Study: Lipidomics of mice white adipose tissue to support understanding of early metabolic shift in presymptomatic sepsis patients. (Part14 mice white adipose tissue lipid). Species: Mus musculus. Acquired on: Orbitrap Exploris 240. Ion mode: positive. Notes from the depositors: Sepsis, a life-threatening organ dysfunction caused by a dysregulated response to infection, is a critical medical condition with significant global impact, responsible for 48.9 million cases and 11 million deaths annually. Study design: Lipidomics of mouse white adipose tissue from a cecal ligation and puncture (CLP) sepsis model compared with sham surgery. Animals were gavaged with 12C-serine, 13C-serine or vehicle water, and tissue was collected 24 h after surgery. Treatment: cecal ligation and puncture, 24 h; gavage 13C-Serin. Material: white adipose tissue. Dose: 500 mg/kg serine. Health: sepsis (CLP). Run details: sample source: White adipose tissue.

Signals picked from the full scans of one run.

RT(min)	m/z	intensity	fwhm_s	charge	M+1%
3.08	716.426	9.9e5	5	1	46
3.08	778.397	8.8e5	5	1	49
3.08	702.374	8.2e5	5	1	59
3.08	295.957	6.0e5	4	-	-
3.08	492.139	5.5e5	4	-	-
3.08	974.579	5.0e5	5	1	84
3.08	764.345	4.9e5	4	1	68
3.08	645.426	4.8e5	5	1	36
3.08	988.632	4.2e5	5	1	62
3.08	912.609	3.9e5	4	1	60
3.08	435.191	3.5e5	5	-	-
3.08	292.986	2.9e5	4	-	-
3.08	1184.813	2.4e5	3	1	96
3.08	407.196	2.4e5	5	-	-
3.08	582.214	2.3e5	5	-	-
3.08	286.927	2.0e5	4	-	-
3.08	509.112	2.0e5	5	-	-
3.08	617.432	2.0e5	4	-	-
3.08	270.920	1.9e5	3	-	-
3.09	282.905	4.4e5	6	-	-
3.09	493.140	4.2e5	6	1	28
3.09	522.165	2.3e5	5	-	-
3.09	443.293	2.0e5	4	-	-
3.11	477.298	3.8e5	5	1	33
3.11	688.161	2.8e5	3	1	65
3.12	319.263	3.9e5	3	-	-
3.13	461.324	1.4e6	5	1	28
3.13	456.368	5.3e5	4	1	30
3.13	555.177	4.1e5	5	-	-
3.13	764.159	3.5e5	3	1	60
3.14	269.247	7.8e5	5	1	18
3.14	511.257	6.4e5	3	-	-
3.14	401.341	4.3e5	3	-	-
3.14	237.221	3.4e5	5	-	-
3.14	702.214	2.0e5	9	-	-
3.15	769.574	2.1e6	7	1	45
3.15	507.366	1.5e6	5	1	28
3.15	502.410	8.9e5	7	1	41
3.15	497.324	6.8e5	3	-	-
3.15	665.530	4.4e5	6	-	-
3.15	475.342	4.0e5	4	1	36
3.15	745.490	3.6e5	4	1	68
3.15	523.341	3.0e5	4	-	-
3.15	559.398	2.6e5	5	-	-
3.15	554.443	2.5e5	5	-	-
3.15	849.517	2.4e5	6	-	-
3.15	440.358	2.1e5	42	-	-
3.15	467.373	1.8e5	9	-	-
3.16	765.567	1.5e6	6	-	-
3.16	818.566	1.3e6	3	1	47
3.16	694.483	1.3e6	6	1	54
3.16	1090.738	5.7e5	5	1	91
3.16	370.368	5.5e5	3	-	-
3.16	890.465	5.2e5	3	-	-
3.16	770.668	4.2e5	8	1	58
3.16	482.405	3.9e5	43	-	-
3.16	451.211	3.6e5	3	-	-
3.16	1052.790	2.6e5	3	1	83
3.16	453.208	2.5e5	4	-	-
3.16	764.608	2.3e5	6	-	-
3.16	892.542	1.8e5	17	-	-
3.17	1037.827	2.6e6	4	1	74
3.17	341.305	2.4e6	4	1	26
3.17	397.272	2.4e6	4	1	22
3.17	785.599	1.8e6	4	1	60
3.17	983.708	1.7e6	3	2	94
3.17	427.290	1.3e6	5	-	-
3.17	853.539	1.0e6	4	1	47
3.17	1120.868	9.4e5	3	-	-
3.17	697.491	8.2e5	4	1	39
3.17	804.551	7.3e5	3	2	140
3.17	763.053	7.2e5	3	1	59
3.17	854.488	7.2e5	4	1	43
3.17	549.454	6.7e5	3	2	83
3.17	461.241	6.6e5	3	-	-
3.17	428.293	6.4e5	4	-	-
3.17	740.092	6.3e5	3	-	-
3.17	923.740	6.3e5	5	-	-
3.17	1149.857	5.7e5	3	1	98
3.17	380.209	5.5e5	4	-	-
3.17	663.541	5.2e5	4	1	45
3.17	459.240	5.2e5	4	-	-
3.17	1067.747	5.1e5	3	1	85
3.17	895.584	5.0e5	3	-	-
3.17	565.430	5.0e5	3	-	-
3.17	449.211	4.8e5	3	-	-
3.17	760.647	4.8e5	4	1	77
3.17	1022.852	4.8e5	3	1	62
3.17	745.085	4.7e5	3	-	-
3.17	236.168	4.7e5	15	-	-
3.17	1074.770	4.7e5	4	1	60
3.17	1021.847	4.6e5	4	-	-
3.17	1081.764	4.6e5	3	1	70
3.17	376.342	4.3e5	4	-	-
3.17	961.681	4.3e5	3	2	90
3.17	768.652	4.2e5	4	-	-
3.17	1105.894	3.9e5	3	1	101
3.17	526.431	3.7e5	38	-	-
3.17	1061.784	3.6e5	3	1	79
3.17	707.601	3.6e5	3	-	-
